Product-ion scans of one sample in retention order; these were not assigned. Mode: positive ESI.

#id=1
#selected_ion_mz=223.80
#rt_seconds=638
mass,Int.
149.062,0.06
149.992,0.04
163.063,0.39
164.072,0.10
164.987,0.12
167.079,0.08
177.142,0.19
178.041,0.15
179.013,0.11
180.044,0.05
181.087,0.09
182.035,0.13
182.949,0.06
191.949,0.07
194.990,0.10
196.159,0.06
205.070,0.93
205.984,1.00
206.959,0.13

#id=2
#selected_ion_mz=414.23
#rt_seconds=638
mass,Int.
188.074,0.06
233.178,0.12
234.295,0.05
323.260,0.05
334.182,0.04
340.285,0.05
351.208,0.05
352.206,0.12
354.173,0.09
368.180,0.08
369.115,0.08
370.303,0.38
378.151,0.17
378.972,0.05
395.192,0.07
396.217,1.00
397.078,0.27

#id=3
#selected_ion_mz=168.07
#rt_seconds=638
mass,Int.
97.862,0.08
109.020,0.05
123.900,0.09
125.965,1.00
126.969,0.07
137.967,0.13
139.924,0.14
149.954,0.49
150.867,0.09

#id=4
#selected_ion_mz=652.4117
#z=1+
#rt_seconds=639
mass,Int.
609.177,0.06
617.244,0.05
618.115,0.04
634.691,0.07
635.268,1.00
636.212,0.93

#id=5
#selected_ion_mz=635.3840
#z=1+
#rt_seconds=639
mass,Int.
265.144,0.05
397.197,0.08
547.165,0.08
553.132,0.04
555.134,0.05
573.387,0.06
590.497,0.04
591.198,0.23
599.055,0.07
599.584,0.06
603.067,0.05
617.163,1.00
618.271,0.30
625.491,0.08
625.998,0.06
626.712,0.07

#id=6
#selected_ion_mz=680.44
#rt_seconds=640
mass,Int.
265.082,0.06
309.137,0.11
618.260,0.07
623.605,0.05
634.131,0.06
635.195,1.00
636.099,0.23
637.127,0.06
644.329,0.18
645.006,0.11
648.254,0.09
661.714,0.21
662.215,0.70
663.098,0.29
666.241,0.04
670.597,0.04
671.253,0.04

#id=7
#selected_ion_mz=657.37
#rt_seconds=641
mass,Int.
565.032,0.05
577.149,0.06
578.487,0.04
595.271,0.09
597.238,0.04
613.280,0.20
614.290,0.10
621.066,0.13
622.053,0.06
625.201,0.07
630.186,0.04
638.527,0.05
639.168,1.00
640.140,0.36

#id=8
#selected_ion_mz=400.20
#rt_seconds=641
mass,Int.
266.068,0.08
320.226,0.09
338.146,0.41
356.192,0.09
364.112,0.25
382.235,1.00
383.054,0.09

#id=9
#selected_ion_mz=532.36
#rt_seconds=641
mass,Int.
182.085,0.11
486.137,0.06
488.188,0.16
489.243,0.05
496.228,0.06
497.109,0.06
514.195,1.00
514.980,0.34

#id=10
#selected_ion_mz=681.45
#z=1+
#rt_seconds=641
mass,Int.
529.078,0.06
547.428,0.05
601.141,0.09
619.102,0.08
635.233,1.00
636.127,0.40
637.491,0.12
638.413,0.06
645.377,0.10
646.211,0.06
663.181,0.89
664.114,0.34
671.908,0.06

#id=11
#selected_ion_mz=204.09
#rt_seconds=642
mass,Int.
125.959,0.45
137.970,0.06
160.094,0.06
167.907,0.27
176.091,0.05
186.024,1.00

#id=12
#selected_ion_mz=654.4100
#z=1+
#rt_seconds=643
mass,Int.
574.293,0.07
592.081,0.05
610.096,0.08
611.228,0.08
618.155,0.08
619.038,0.11
622.207,0.05
636.175,1.00
637.204,0.58

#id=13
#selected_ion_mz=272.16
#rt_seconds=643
mass,Int.
159.980,0.05
226.088,0.06
236.033,0.14
254.149,1.00

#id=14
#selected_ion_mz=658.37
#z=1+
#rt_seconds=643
mass,Int.
570.264,0.04
571.279,0.05
578.646,0.08
595.903,0.07
597.122,0.05
604.073,0.08
605.135,0.05
612.256,0.09
614.253,0.18
615.185,0.06
622.189,0.20
623.202,0.10
626.134,0.11
636.942,0.05
640.170,1.00
641.245,0.34
648.782,0.14

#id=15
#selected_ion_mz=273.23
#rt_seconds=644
mass,Int.
128.014,0.98
182.149,0.13
213.119,0.05
214.099,0.47
224.134,0.05
227.055,0.18
229.155,0.12
231.028,0.07
237.098,0.11
241.151,0.06
245.054,0.10
255.094,1.00
256.258,0.21

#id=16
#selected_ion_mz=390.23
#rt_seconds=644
mass,Int.
220.122,0.24
328.216,0.09
330.147,0.13
344.071,0.06
346.212,1.00
347.253,0.07
354.163,0.06
372.190,0.59
373.164,0.06

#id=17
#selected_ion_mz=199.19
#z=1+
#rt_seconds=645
mass,Int.
82.886,0.09
83.954,0.07
96.928,0.09
98.008,0.05
107.037,0.07
111.040,0.06
112.077,0.04
122.088,0.05
135.091,0.08
139.133,0.07
152.964,0.09
154.004,0.06
155.060,0.10
157.178,0.07
157.982,0.15
162.991,0.10
171.105,0.19
181.041,1.00
182.090,0.05

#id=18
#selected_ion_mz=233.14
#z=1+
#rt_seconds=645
mass,Int.
187.014,0.06
205.170,0.08
215.109,0.36
215.987,1.00

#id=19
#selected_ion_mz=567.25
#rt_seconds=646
mass,Int.
487.103,0.07
505.218,0.10
521.231,0.05
522.348,0.13
523.154,0.08
524.176,0.05
530.770,0.05
531.349,0.20
534.904,0.07
548.291,0.26
549.172,1.00
550.303,0.25

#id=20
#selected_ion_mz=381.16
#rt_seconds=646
mass,Int.
278.074,0.05
316.978,0.06
319.146,0.05
321.191,0.11
326.861,0.05
335.049,0.24
337.190,0.18
345.151,0.19
349.040,0.05
353.150,0.08
362.264,0.07
363.084,1.00
364.072,0.11

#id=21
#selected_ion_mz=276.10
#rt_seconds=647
mass,Int.
203.992,0.04
206.065,0.05
208.124,0.05
216.037,0.18
218.204,0.10
220.089,0.07
230.106,0.32
231.008,0.07
232.120,0.12
234.167,0.10
240.143,0.06
244.151,0.13
247.043,0.05
248.193,0.16
257.086,0.16
258.098,1.00
258.987,0.11

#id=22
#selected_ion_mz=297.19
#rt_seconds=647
mass,Int.
108.901,0.10
110.923,0.06
126.904,0.04
141.043,0.06
144.941,0.05
147.124,0.05
155.055,0.07
169.053,0.05
172.949,0.16
182.947,0.04
203.091,0.12
217.133,0.06
233.039,0.06
235.086,0.05
237.057,0.35
251.071,0.11
252.145,0.06
253.182,0.06
255.085,0.04
261.020,0.13
269.244,0.07
278.227,0.14
279.062,1.00
280.061,0.17

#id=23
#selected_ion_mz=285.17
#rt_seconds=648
mass,Int.
195.067,0.04
224.086,0.04
225.195,0.17
229.254,0.07
239.050,0.31
240.179,0.08
241.104,0.20
242.224,0.08
243.083,0.14
249.217,0.09
252.994,0.07
257.201,0.20
266.249,0.13
267.043,1.00
268.122,0.19

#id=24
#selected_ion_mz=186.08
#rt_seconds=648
mass,Int.
59.945,0.07
126.008,0.23
126.898,0.10
138.099,0.11
140.090,0.07
141.943,0.10
143.980,0.29
154.142,0.05
157.953,0.06
168.034,1.00
169.167,0.07

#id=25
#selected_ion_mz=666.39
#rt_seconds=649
mass,Int.
604.222,0.06
620.755,0.05
622.191,0.15
623.266,0.06
630.035,0.16
631.136,0.17
634.356,0.11
638.821,0.05
648.189,0.99
649.174,1.00
656.989,0.06

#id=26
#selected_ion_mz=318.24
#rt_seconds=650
mass,Int.
221.043,0.08
229.191,0.10
241.252,0.07
258.163,0.05
272.195,0.12
272.983,0.06
274.191,0.05
275.241,0.05
282.105,0.07
283.150,0.08
289.160,0.26
290.165,0.12
300.140,1.00
301.113,0.33
309.127,0.05

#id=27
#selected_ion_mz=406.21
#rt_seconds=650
mass,Int.
145.118,0.04
150.100,0.04
152.058,0.08
216.161,0.08
236.203,0.05
244.033,0.09
274.128,0.05
308.186,0.35
344.288,0.10
346.225,0.05
352.237,0.08
360.246,0.08
361.265,0.04
362.166,0.08
370.151,0.12
371.197,0.04
374.222,0.04
376.224,0.71
377.211,0.10
387.301,0.07
388.134,1.00
389.053,0.17

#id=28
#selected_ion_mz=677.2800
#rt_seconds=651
mass,Int.
499.479,0.06
615.234,0.05
623.121,0.05
627.083,0.05
632.219,0.10
633.272,0.10
636.342,0.05
640.405,0.09
641.145,0.38
645.122,0.09
658.252,0.33
659.084,1.00
660.126,0.12

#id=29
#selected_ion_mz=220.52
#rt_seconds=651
mass,Int.
150.077,0.05
151.065,0.06
161.013,0.08
163.163,0.05
174.183,0.07
175.029,0.19
176.072,0.14
178.049,0.31
178.997,0.15
191.117,0.05
192.030,0.21
193.136,0.14
200.061,0.04
201.981,1.00
203.098,0.70
203.978,0.11
205.133,0.05

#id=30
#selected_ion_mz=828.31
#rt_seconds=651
mass,Int.
311.250,0.09
395.313,0.10
456.184,0.07
460.784,0.07
550.134,0.07
596.249,0.10
631.431,0.09
649.227,0.08
656.726,0.12
664.377,0.08
682.347,0.08
706.455,0.06
731.447,0.12
740.531,0.11
748.270,0.16
756.123,0.10
761.165,0.17
762.518,0.10
782.438,0.23
783.417,0.13
784.294,0.57
787.658,0.10
792.324,0.46
792.974,0.06
796.998,0.21
809.681,0.99
810.429,1.00
811.269,0.38

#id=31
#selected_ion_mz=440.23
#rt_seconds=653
mass,Int.
312.255,0.04
340.318,0.10
341.296,0.04
349.399,0.04
366.038,0.04
377.140,0.06
378.224,0.18
379.195,0.06
380.152,0.06
386.295,0.04
394.133,0.12
395.161,0.12
396.292,0.16
404.316,0.12
405.117,0.13
408.260,0.10
421.341,0.28
422.215,1.00
423.168,0.36

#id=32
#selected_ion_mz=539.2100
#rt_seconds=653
mass,Int.
475.166,0.09
476.219,0.07
477.349,0.07
493.101,0.07
494.235,0.10
495.169,0.17
496.401,0.04
502.298,0.10
503.121,0.18
504.082,0.08
507.095,0.06
520.308,0.54
521.174,1.00
522.213,0.18

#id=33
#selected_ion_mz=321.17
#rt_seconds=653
mass,Int.
256.997,0.05
259.155,0.08
275.240,0.17
276.110,0.07
277.139,0.07
285.151,0.12
289.063,0.07
293.223,0.09
303.128,1.00
304.022,0.10
312.211,0.05

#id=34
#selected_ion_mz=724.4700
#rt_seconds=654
mass,Int.
296.076,0.07
452.747,0.05
470.227,0.05
486.192,0.06
596.226,0.04
611.573,0.04
616.448,0.05
617.293,0.05
623.881,0.06
626.260,0.04
634.323,0.05
635.328,0.05
644.373,0.08
648.395,0.06
662.326,0.07
670.083,0.04
670.919,0.10
678.183,0.07
679.166,0.69
680.055,0.09
680.768,0.21
688.207,0.20
692.410,0.05
705.775,0.55
706.354,1.00
707.268,0.36
714.949,0.21
715.948,0.08

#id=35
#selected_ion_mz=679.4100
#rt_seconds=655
mass,Int.
353.131,0.08
552.110,0.05
617.125,0.07
618.415,0.05
620.888,0.05
625.263,0.06
633.185,0.04
635.293,0.21
643.164,0.12
651.068,0.04
661.103,1.00
662.107,0.20
670.237,0.08

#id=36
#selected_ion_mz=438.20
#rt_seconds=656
mass,Int.
242.185,0.04
260.122,0.09
340.289,0.25
376.214,1.00
377.206,0.12
419.242,0.04
420.158,0.14

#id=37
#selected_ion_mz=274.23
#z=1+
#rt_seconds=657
mass,Int.
113.942,0.44
114.996,0.23
161.034,0.05
182.076,0.11
183.049,0.20
214.118,0.23
215.044,1.00
225.120,0.06
228.142,0.06
230.180,0.05
232.079,0.05
246.070,0.05
256.022,0.38
257.137,0.20

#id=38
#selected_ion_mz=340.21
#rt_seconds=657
mass,Int.
133.048,0.14
155.085,0.06
177.058,0.17
199.091,0.31
221.011,0.34
243.058,0.13
265.070,0.09
266.294,0.07
276.132,0.06
278.169,0.04
280.271,0.06
294.171,0.14
295.062,0.24
296.136,0.13
304.287,0.12
305.182,0.05
308.189,0.11
312.010,0.05
318.267,0.06
322.132,1.00
323.008,0.29

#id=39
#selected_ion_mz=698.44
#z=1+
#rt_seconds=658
mass,Int.
584.229,0.04
636.305,0.07
637.072,0.09
654.001,0.11
655.215,0.08
662.109,0.13
662.991,0.08
680.228,1.00
681.286,0.45
689.076,0.12
689.678,0.06

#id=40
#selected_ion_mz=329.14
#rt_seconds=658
mass,Int.
265.030,0.15
267.035,0.06
269.136,0.04
283.011,0.17
283.941,0.05
285.077,0.08
286.114,0.05
293.215,0.41
301.100,0.08
310.346,0.04
311.006,1.00
312.117,0.11
329.137,0.21

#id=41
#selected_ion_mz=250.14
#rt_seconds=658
mass,Int.
137.989,0.46
175.962,0.05
180.228,0.05
204.121,0.33
205.115,0.07
206.071,0.90
213.977,0.05
218.094,0.08
222.124,0.08
232.075,1.00
233.060,0.11

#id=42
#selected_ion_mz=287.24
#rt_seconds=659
mass,Int.
124.924,0.12
142.010,1.00
214.089,0.12
268.995,0.21
270.076,0.07

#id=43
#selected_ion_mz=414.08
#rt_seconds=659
mass,Int.
186.157,0.05
208.094,0.08
226.207,0.09
268.108,0.79
286.169,0.30
336.109,0.08
353.919,0.13
368.151,0.06
370.152,0.05
395.224,0.15
396.078,1.00
397.022,0.09
405.243,0.04

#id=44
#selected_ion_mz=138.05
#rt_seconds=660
mass,Int.
66.962,0.05
82.096,0.10
94.995,0.05
96.980,0.34
110.015,0.67
116.960,0.05
119.956,1.00
121.025,0.21

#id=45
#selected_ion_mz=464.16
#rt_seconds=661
mass,Int.
289.101,0.08
380.377,0.04
402.180,0.06
416.973,0.25
418.148,0.10
419.178,0.13
420.189,0.15
427.190,0.08
428.190,0.13
429.039,0.06
445.175,0.49
446.099,1.00
447.098,0.19

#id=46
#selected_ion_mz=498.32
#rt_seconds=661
mass,Int.
208.064,0.09
411.036,0.04
418.001,0.04
434.154,0.05
436.115,0.07
452.035,0.08
453.005,0.06
454.178,0.16
462.285,0.18
463.027,0.15
466.054,0.06
480.185,1.00
481.187,0.34

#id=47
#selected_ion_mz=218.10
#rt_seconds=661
mass,Int.
125.950,0.33
137.974,0.09
145.952,0.05
156.101,0.05
159.131,0.05
167.961,0.85
171.955,0.26
174.090,0.07
175.102,0.14
175.970,0.15
177.016,0.15
186.060,0.48
189.117,0.05
190.111,0.37
191.001,0.06
200.023,1.00
200.972,0.33

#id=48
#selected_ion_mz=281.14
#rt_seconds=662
mass,Int.
217.012,0.06
219.048,0.15
221.038,0.06
235.107,0.22
236.050,0.04
237.135,0.04
237.977,0.05
238.975,0.05
245.049,0.32
249.041,0.09
253.213,0.08
263.019,1.00
264.126,0.10
271.982,0.04

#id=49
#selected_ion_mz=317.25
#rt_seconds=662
mass,Int.
115.936,0.18
128.041,0.07
130.002,0.06
158.024,1.00
160.136,0.07
225.233,0.04
251.045,0.08
257.167,0.41
258.192,0.16
271.129,0.06
283.118,0.05
299.003,0.55
300.277,0.07

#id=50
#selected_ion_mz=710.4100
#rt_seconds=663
mass,Int.
234.965,0.04
656.457,0.05
666.283,0.10
674.091,0.14
674.947,0.12
678.474,0.07
687.958,0.05
692.102,0.42
693.050,1.00
700.925,0.07

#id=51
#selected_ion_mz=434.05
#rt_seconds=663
mass,Int.
288.153,0.17
372.165,0.05
388.181,0.05
389.177,0.05
398.187,0.05
415.201,0.28
416.051,1.00
417.039,0.08

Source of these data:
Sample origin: Spheciospongia vesparium
Instrument: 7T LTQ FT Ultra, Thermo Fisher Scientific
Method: reverse phase LC, positive ESI, FT-ICR
Material: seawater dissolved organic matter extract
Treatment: inhalant reef water
Setting: near-shore hard bottom reef
Dataset: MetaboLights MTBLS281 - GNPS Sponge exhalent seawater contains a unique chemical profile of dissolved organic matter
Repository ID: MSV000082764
